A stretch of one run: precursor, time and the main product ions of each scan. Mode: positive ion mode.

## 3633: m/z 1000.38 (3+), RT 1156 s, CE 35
M (10-40%): 977.21 966.53 962.96 960.89 957.00 952.75 951.78 946.45 915.41 902.43
S (above 40% of base peak): 1317.24 985.74 983.65 979.90 975.95 970.27 964.26 921.10

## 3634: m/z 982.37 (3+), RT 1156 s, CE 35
M (10-40%): 1409.48 1399.98 1391.85 1289.10 1281.24 961.36 946.23 945.41 933.37 922.76 891.46
S (above 40% of base peak): 1289.97 967.56 965.09 957.70 951.69 902.95 897.32

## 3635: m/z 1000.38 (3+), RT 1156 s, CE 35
M (10-40%): 1418.56 1380.78 1307.66 1278.76 957.82 914.89 895.94
S (above 40% of base peak): 1316.27 985.23 983.28 982.60 979.52 975.37 969.70 966.15 963.80 945.78 920.69

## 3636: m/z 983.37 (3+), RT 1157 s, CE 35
M (10-40%): 1410.14 1392.63 1354.59 1290.47 1281.62 1273.19 959.56 948.45 946.27 934.09 928.54 903.42 897.43
S (above 40% of base peak): 967.94 965.55 962.03 958.12 952.21

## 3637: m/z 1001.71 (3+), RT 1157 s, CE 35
M (10-40%): 1420.11 1317.99 1317.27 1308.98 989.46 984.04 980.85 980.13 967.08 965.07 964.35 946.96 916.20
S (above 40% of base peak): 986.06 983.37 976.37 970.63 921.56

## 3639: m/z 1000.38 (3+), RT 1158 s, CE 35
M (10-40%): 1419.11 983.65 982.90 970.19 969.45 964.04 958.20 954.73 952.30 951.27 940.42 921.20 915.03 909.24
S (above 40% of base peak): 1316.92 985.76 980.05 975.74

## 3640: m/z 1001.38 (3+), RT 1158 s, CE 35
M (10-40%): 1419.48 1318.00 1317.13 1309.21 1308.39 982.95 966.83 960.95 951.89 946.58 940.96 921.92
S (above 40% of base peak): 986.02 983.66 980.40 976.15 970.24 964.62

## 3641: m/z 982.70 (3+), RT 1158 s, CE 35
M (10-40%): 1342.57 1289.30 940.26 939.02 933.45 922.27 919.38 902.65 896.84 893.52
S (above 40% of base peak): 1391.28 1289.99 967.26 964.99 961.71 957.49 951.59 945.79

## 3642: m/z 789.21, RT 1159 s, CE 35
W (below 10%): 773.59 771.14 766.44 756.53 744.50 726.88 627.00 570.26 507.22 417.56 375.16 277.46 268.23
M (10-40%): 656.96 495.18 465.19 317.99
S (above 40% of base peak): 333.15

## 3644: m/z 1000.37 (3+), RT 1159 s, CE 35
M (10-40%): 1316.98 1307.78 979.07 976.95 966.29 964.45 963.80 960.68 951.37 946.13 940.31 934.25 920.90
S (above 40% of base peak): 985.52 983.14 979.94 975.82 969.85

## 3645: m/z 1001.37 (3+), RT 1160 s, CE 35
M (10-40%): 1308.93 982.85 970.91 966.81 964.47 963.52 961.41 951.96 946.51 937.56 921.46 902.44
S (above 40% of base peak): 1317.52 986.03 983.76 980.14 976.17 970.18

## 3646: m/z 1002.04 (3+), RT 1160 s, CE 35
M (10-40%): 1420.56 1318.46 1317.77 1309.85 977.96 975.66 967.09 961.59 951.93 947.59 946.89 921.93
S (above 40% of base peak): 986.49 984.04 980.70 976.63 970.80 964.86
